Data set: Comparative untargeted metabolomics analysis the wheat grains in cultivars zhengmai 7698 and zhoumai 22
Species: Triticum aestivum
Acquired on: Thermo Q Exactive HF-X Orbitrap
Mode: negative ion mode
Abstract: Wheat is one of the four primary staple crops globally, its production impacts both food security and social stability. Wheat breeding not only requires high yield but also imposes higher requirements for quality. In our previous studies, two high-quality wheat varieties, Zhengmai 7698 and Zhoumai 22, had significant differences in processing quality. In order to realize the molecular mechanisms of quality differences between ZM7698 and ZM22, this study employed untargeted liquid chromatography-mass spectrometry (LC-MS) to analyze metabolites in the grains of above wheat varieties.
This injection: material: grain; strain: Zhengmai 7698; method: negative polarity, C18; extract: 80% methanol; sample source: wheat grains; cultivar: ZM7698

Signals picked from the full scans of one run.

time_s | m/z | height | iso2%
284 | 306.099 | 1.8e6 | -
284 | 855.239 | 1.3e6 | -
285 | 204.087 | 2.6e6 | -
285 | 829.163 | 1.6e6 | -
285 | 283.069 | 8.0e6 | -
285 | 265.093 | 5.2e6 | -
285 | 833.258 | 2.6e6 | -
285 | 688.195 | 2.1e6 | -
285 | 715.168 | 2.1e6 | -
285 | 723.168 | 2.1e6 | -
285 | 729.164 | 1.6e6 | 31
285 | 807.181 | 1.2e6 | -
286 | 1273.386 | 6.6e6 | 23
286 | 683.158 | 5.1e6 | 37
286 | 679.118 | 4.6e6 | 17
286 | 715.230 | 3.6e6 | -
286 | 891.300 | 2.6e6 | -
286 | 724.117 | 2.4e6 | -
286 | 151.025 | 2.3e6 | -
286 | 624.897 | 2.2e6 | -
286 | 383.120 | 1.7e6 | -
286 | 624.386 | 1.4e6 | -
286 | 737.214 | 1.1e6 | -
286 | 156.303 | 1.0e6 | -
287 | 331.067 | 6.8e6 | -
287 | 709.153 | 6.3e6 | 11
287 | 267.074 | 6.1e6 | -
287 | 755.158 | 3.1e6 | -
287 | 131.034 | 2.9e6 | -
287 | 625.497 | 2.7e6 | -
287 | 624.921 | 2.3e6 | -
287 | 777.140 | 2.1e6 | -
287 | 156.299 | 1.4e6 | -
287 | 467.141 | 1.2e6 | -
287 | 425.130 | 1.1e6 | -
287 | 799.254 | 1.1e6 | -
287 | 741.247 | 1.4e6 | -
287 | 141.018 | 1.3e6 | -
287 | 139.003 | 1.2e6 | -
287 | 493.121 | 1.2e6 | -
288 | 509.151 | 6.9e6 | 5
288 | 1281.415 | 2.9e6 | 30
288 | 417.140 | 1.5e6 | -
288 | 1303.396 | 1.4e6 | -
288 | 625.295 | 1.4e6 | -
288 | 577.139 | 1.2e6 | -
288 | 427.146 | 1.1e6 | -
288 | 691.186 | 6.8e6 | -
288 | 531.134 | 3.2e6 | -
288 | 459.172 | 2.6e6 | -
288 | 791.185 | 2.2e6 | -
288 | 677.191 | 2.1e6 | -
288 | 359.110 | 2.0e6 | -
288 | 817.263 | 1.6e6 | -
288 | 223.065 | 1.4e6 | -
289 | 345.094 | 6.4e6 | -
289 | 413.167 | 2.7e6 | -
289 | 499.123 | 2.4e6 | 35
289 | 232.082 | 1.4e6 | -
289 | 449.142 | 1.3e6 | -
289 | 713.170 | 1.2e6 | -
290 | 493.157 | 4.4e6 | -
290 | 115.039 | 2.5e6 | -
290 | 141.018 | 1.2e6 | -
290 | 385.117 | 1.0e6 | -
290 | 173.045 | 3.8e6 | -
290 | 299.077 | 1.0e6 | -
291 | 173.081 | 2.1e6 | -
291 | 129.018 | 1.5e6 | -
291 | 123.008 | 1.2e6 | -
292 | 485.188 | 3.8e6 | -
292 | 440.082 | 3.5e6 | -
292 | 439.183 | 2.9e6 | -
292 | 397.136 | 2.2e6 | -
292 | 249.062 | 1.3e6 | -
292 | 296.100 | 1.1e6 | -
293 | 317.070 | 2.7e6 | -
293 | 316.104 | 1.2e6 | -
294 | 323.135 | 3.3e6 | -
294 | 355.076 | 1.7e6 | -
294 | 175.061 | 7.6e6 | -
294 | 277.060 | 3.6e6 | 33
294 | 341.091 | 3.0e6 | -
294 | 144.991 | 2.6e6 | -
294 | 331.115 | 1.2e6 | -
294 | 139.003 | 1.1e6 | -
295 | 363.091 | 5.3e6 | -
295 | 225.040 | 2.5e6 | -
295 | 123.008 | 1.6e6 | -
296 | 242.944 | 2.5e6 | -
296 | 164.927 | 1.3e6 | -
296 | 222.077 | 1.2e6 | -
296 | 335.135 | 2.1e6 | -
296 | 141.018 | 1.1e6 | -
297 | 117.055 | 2.0e6 | -
298 | 367.125 | 6.8e6 | -
298 | 282.990 | 3.6e6 | -
298 | 225.088 | 1.7e6 | -
298 | 139.003 | 1.1e6 | -
299 | 352.089 | 1.3e6 | -
299 | 377.108 | 1.1e6 | -
299 | 309.120 | 7.2e6 | -
299 | 212.056 | 2.1e6 | -
299 | 331.104 | 1.5e6 | -
299 | 411.151 | 1.3e6 | -
300 | 491.141 | 3.4e6 | -
300 | 395.066 | 1.4e6 | -
300 | 769.242 | 6.6e6 | 12
300 | 315.073 | 6.1e6 | -
300 | 181.050 | 4.1e6 | -
300 | 294.030 | 2.7e6 | -
300 | 198.077 | 1.5e6 | -
300 | 351.131 | 1.1e6 | -
301 | 329.088 | 3.2e6 | -
301 | 521.152 | 2.4e6 | -
301 | 494.142 | 1.9e6 | -
301 | 300.047 | 1.5e6 | -
301 | 389.122 | 1.4e6 | -
301 | 147.044 | 1.2e6 | -
302 | 300.110 | 5.2e6 | -
302 | 343.116 | 4.9e6 | -
302 | 441.162 | 1.8e6 | -
302 | 170.045 | 1.5e6 | -
302 | 365.098 | 1.5e6 | -
302 | 322.093 | 1.2e6 | -
302 | 385.083 | 3.0e6 | -
302 | 419.169 | 1.0e6 | -
303 | 196.061 | 3.9e6 | -
303 | 382.101 | 3.5e6 | -
303 | 448.144 | 3.2e6 | -
303 | 357.090 | 1.9e6 | -
303 | 386.109 | 1.1e6 | -
304 | 629.171 | 3.3e6 | -
304 | 276.062 | 1.8e6 | -
304 | 459.197 | 1.4e6 | -
304 | 308.073 | 1.1e6 | -
305 | 146.081 | 5.3e6 | -
305 | 666.190 | 3.1e6 | -
305 | 675.177 | 2.4e6 | -
305 | 354.079 | 2.4e6 | -
305 | 335.078 | 1.6e6 | -
305 | 240.085 | 1.6e6 | -
305 | 302.056 | 1.2e6 | -
305 | 221.004 | 1.2e6 | -
305 | 199.022 | 1.1e6 | -
305 | 398.109 | 1.1e6 | -
305 | 523.293 | 5.2e6 | -
305 | 153.019 | 4.7e6 | -
305 | 472.145 | 2.4e6 | -
305 | 577.178 | 2.3e6 | -
305 | 715.232 | 1.8e6 | -
305 | 249.125 | 1.8e6 | -
305 | 403.125 | 1.6e6 | -
305 | 299.081 | 1.5e6 | -
305 | 221.947 | 1.2e6 | -
305 | 359.066 | 1.1e6 | -
306 | 366.106 | 6.1e6 | -
306 | 184.061 | 3.7e6 | -
306 | 347.097 | 2.9e6 | -
306 | 681.227 | 1.5e6 | -
306 | 236.057 | 1.3e6 | -
306 | 109.028 | 1.1e6 | -
306 | 343.104 | 1.5e6 | -
307 | 353.099 | 4.3e6 | -
307 | 651.216 | 3.3e6 | -
307 | 637.200 | 2.4e6 | -
307 | 449.129 | 2.0e6 | -
307 | 493.064 | 1.9e6 | -
307 | 146.024 | 1.6e6 | -
307 | 535.169 | 1.3e6 | -
307 | 779.188 | 1.2e6 | -
308 | 381.215 | 7.2e6 | -
308 | 211.061 | 6.4e6 | -
308 | 206.046 | 3.3e6 | -
308 | 252.013 | 3.1e6 | -
308 | 233.103 | 3.1e6 | -
308 | 197.045 | 2.9e6 | -
308 | 355.104 | 2.5e6 | -
308 | 189.076 | 2.3e6 | -
308 | 549.167 | 2.0e6 | -
308 | 157.050 | 1.7e6 | -
308 | 379.161 | 1.6e6 | -
308 | 291.147 | 4.6e6 | -
308 | 187.061 | 1.7e6 | -
308 | 119.049 | 1.2e6 | -
309 | 379.125 | 5.6e6 | -
309 | 248.961 | 2.7e6 | -
309 | 232.083 | 1.5e6 | -
309 | 716.324 | 1.2e6 | -
309 | 543.151 | 1.1e6 | -
309 | 194.046 | 1.1e6 | -
309 | 241.072 | 7.9e6 | -
309 | 311.081 | 5.1e6 | -
309 | 488.141 | 4.5e6 | -
309 | 507.172 | 3.8e6 | -
309 | 621.204 | 3.8e6 | -
309 | 503.162 | 3.1e6 | -
309 | 289.120 | 2.3e6 | -
309 | 307.130 | 2.2e6 | -
309 | 323.099 | 1.9e6 | -
309 | 373.102 | 1.6e6 | -
309 | 316.948 | 1.5e6 | -
309 | 321.156 | 1.4e6 | -
309 | 487.147 | 1.2e6 | -
309 | 258.099 | 1.1e6 | -
309 | 621.166 | 1.1e6 | -
309 | 389.146 | 1.1e6 | -
309 | 392.067 | 1.0e6 | -
310 | 572.124 | 5.7e6 | -
310 | 134.024 | 2.8e6 | -
310 | 381.177 | 1.8e6 | -
310 | 369.132 | 1.3e6 | -
310 | 640.112 | 1.2e6 | -
310 | 526.119 | 1.1e6 | -
310 | 271.109 | 1.1e6 | -
310 | 413.205 | 1.0e6 | -
311 | 517.157 | 6.9e6 | -
311 | 474.120 | 3.4e6 | -
311 | 801.248 | 3.1e6 | -
311 | 225.039 | 1.6e6 | -
311 | 134.046 | 1.5e6 | -
311 | 371.135 | 1.3e6 | -
311 | 352.104 | 1.3e6 | -
311 | 247.119 | 1.7e6 | -
311 | 185.045 | 1.4e6 | -
312 | 360.094 | 5.3e6 | -
312 | 475.146 | 2.5e6 | -
312 | 423.092 | 2.2e6 | -
312 | 261.135 | 1.6e6 | -
312 | 149.024 | 1.4e6 | -
312 | 351.120 | 6.5e6 | -
312 | 210.041 | 5.5e6 | -
312 | 409.076 | 3.6e6 | -
312 | 472.104 | 3.1e6 | -
312 | 293.125 | 2.8e6 | -
312 | 725.194 | 2.5e6 | -
312 | 227.140 | 2.5e6 | -
312 | 457.172 | 1.6e6 | -
312 | 187.108 | 1.5e6 | -
312 | 226.987 | 1.2e6 | -
313 | 409.136 | 3.6e6 | -
313 | 518.155 | 2.4e6 | -
313 | 275.152 | 2.1e6 | -
313 | 557.209 | 1.7e6 | -
313 | 209.045 | 1.4e6 | -
313 | 431.120 | 1.3e6 | -
313 | 459.188 | 1.2e6 | -
313 | 249.062 | 1.1e6 | -
314 | 335.173 | 3.9e6 | -
314 | 116.927 | 3.7e6 | -
314 | 293.052 | 3.5e6 | -
314 | 196.025 | 2.2e6 | -
314 | 507.074 | 2.0e6 | -
314 | 381.081 | 2.0e6 | -
314 | 222.983 | 1.5e6 | -
314 | 392.150 | 1.4e6 | -
314 | 626.174 | 1.3e6 | -
314 | 337.151 | 1.2e6 | -
314 | 227.093 | 1.1e6 | -
314 | 235.004 | 1.1e6 | -
314 | 217.013 | 1.1e6 | -
314 | 152.034 | 1.1e6 | -
314 | 267.073 | 1.1e6 | -
314 | 139.003 | 1.0e6 | -
314 | 407.173 | 6.4e6 | -
314 | 534.147 | 6.1e6 | -
314 | 261.041 | 6.1e6 | 36
314 | 655.228 | 6.1e6 | -
314 | 217.108 | 5.9e6 | -
314 | 305.161 | 4.4e6 | -
314 | 451.137 | 4.3e6 | -
314 | 367.104 | 4.2e6 | -
314 | 469.097 | 3.8e6 | -
314 | 665.158 | 3.3e6 | -
314 | 199.061 | 3.2e6 | -
314 | 485.092 | 2.8e6 | -
314 | 491.125 | 2.5e6 | -
314 | 297.098 | 2.0e6 | -
314 | 204.080 | 1.9e6 | -
314 | 565.128 | 1.9e6 | -
314 | 255.087 | 1.6e6 | -
314 | 159.092 | 1.5e6 | -
314 | 227.104 | 1.5e6 | -
314 | 881.300 | 1.4e6 | -
314 | 327.108 | 1.4e6 | -
314 | 487.114 | 1.3e6 | -
314 | 545.200 | 1.3e6 | -
314 | 183.030 | 1.3e6 | -
314 | 643.178 | 1.2e6 | -
314 | 157.076 | 1.2e6 | -
314 | 357.120 | 1.2e6 | -
314 | 377.086 | 1.1e6 | -
314 | 373.115 | 1.1e6 | -
314 | 949.284 | 1.1e6 | -
314 | 453.162 | 1.1e6 | -
315 | 171.011 | 7.3e6 | -
315 | 333.041 | 4.4e6 | -
315 | 503.141 | 4.0e6 | -
315 | 130.065 | 3.3e6 | -
315 | 249.088 | 2.6e6 | -
315 | 695.268 | 2.0e6 | -
315 | 135.005 | 1.9e6 | -
315 | 547.168 | 1.9e6 | -
315 | 679.211 | 1.8e6 | -
315 | 723.212 | 1.5e6 | -
315 | 597.221 | 1.2e6 | -
315 | 134.036 | 1.2e6 | -
315 | 349.188 | 1.1e6 | -
315 | 525.124 | 1.1e6 | -
315 | 711.261 | 1.1e6 | -
315 | 421.172 | 1.0e6 | -
315 | 579.136 | 7.7e6 | 10
315 | 175.061 | 5.3e6 | -
315 | 549.207 | 4.8e6 | -
315 | 447.188 | 4.7e6 | -
315 | 423.152 | 4.4e6 | -
315 | 445.136 | 4.2e6 | -
315 | 158.987 | 1.9e6 | -
315 | 287.035 | 1.8e6 | -
315 | 513.183 | 1.6e6 | -
315 | 199.002 | 1.6e6 | -
315 | 265.036 | 1.5e6 | -
315 | 465.144 | 1.3e6 | -
315 | 381.095 | 1.2e6 | -
315 | 162.031 | 1.0e6 | -
315 | 317.063 | 1.0e6 | -
315 | 450.126 | 1.0e6 | -
316 | 181.050 | 4.1e6 | -
316 | 116.071 | 3.2e6 | -
316 | 519.174 | 2.8e6 | -
316 | 559.167 | 2.4e6 | -
316 | 243.051 | 2.1e6 | -
316 | 407.045 | 2.0e6 | -
316 | 451.257 | 1.8e6 | -
316 | 315.145 | 1.6e6 | -
316 | 551.178 | 1.4e6 | -
316 | 335.127 | 1.2e6 | -
316 | 527.155 | 1.2e6 | -
316 | 585.182 | 1.2e6 | -
316 | 473.131 | 1.1e6 | -
316 | 617.194 | 1.1e6 | -
316 | 524.199 | 1.0e6 | -
316 | 144.066 | 2.8e6 | -
316 | 219.124 | 2.5e6 | -
316 | 200.997 | 2.2e6 | -
316 | 249.041 | 2.2e6 | -
316 | 251.093 | 1.5e6 | -
316 | 224.054 | 1.5e6 | -
316 | 167.032 | 1.3e6 | -
316 | 345.118 | 1.3e6 | -
317 | 305.070 | 6.1e6 | -
317 | 489.162 | 5.1e6 | -
317 | 293.101 | 3.2e6 | -
317 | 449.146 | 2.9e6 | -
317 | 301.129 | 2.2e6 | -
317 | 525.162 | 2.0e6 | -
317 | 120.990 | 1.6e6 | -
317 | 166.995 | 1.5e6 | -
317 | 327.052 | 1.4e6 | -
317 | 405.102 | 1.4e6 | -
317 | 163.001 | 1.3e6 | -
317 | 459.112 | 1.2e6 | -
317 | 213.038 | 1.1e6 | -
318 | 265.072 | 4.0e6 | -
318 | 452.220 | 2.6e6 | -
318 | 555.173 | 2.4e6 | -
318 | 400.125 | 2.0e6 | -
318 | 289.166 | 1.9e6 | -
318 | 333.157 | 1.8e6 | -
318 | 789.213 | 1.6e6 | -
318 | 755.182 | 1.6e6 | -
318 | 171.066 | 1.5e6 | -
318 | 514.184 | 1.2e6 | -
318 | 190.050 | 1.0e6 | -
318 | 303.146 | 3.9e6 | -
318 | 182.045 | 2.5e6 | -
318 | 591.266 | 1.6e6 | -
319 | 250.033 | 2.4e6 | -
319 | 319.176 | 2.3e6 | -
319 | 123.032 | 2.3e6 | -
319 | 495.118 | 2.1e6 | -
319 | 272.016 | 1.4e6 | -
319 | 204.027 | 1.3e6 | -
319 | 901.242 | 1.2e6 | -
319 | 325.095 | 2.9e6 | -
319 | 152.011 | 2.1e6 | -
319 | 118.992 | 1.7e6 | -
319 | 225.113 | 1.5e6 | -
320 | 165.055 | 5.1e6 | -
320 | 244.029 | 4.5e6 | -
320 | 699.117 | 4.2e6 | -
320 | 167.035 | 4.2e6 | -
320 | 117.055 | 4.2e6 | -
320 | 713.174 | 4.1e6 | -
320 | 485.204 | 4.1e6 | -
320 | 135.044 | 3.6e6 | -
320 | 337.091 | 3.2e6 | -
320 | 623.163 | 2.8e6 | -
320 | 207.102 | 2.7e6 | -
320 | 162.982 | 2.4e6 | -
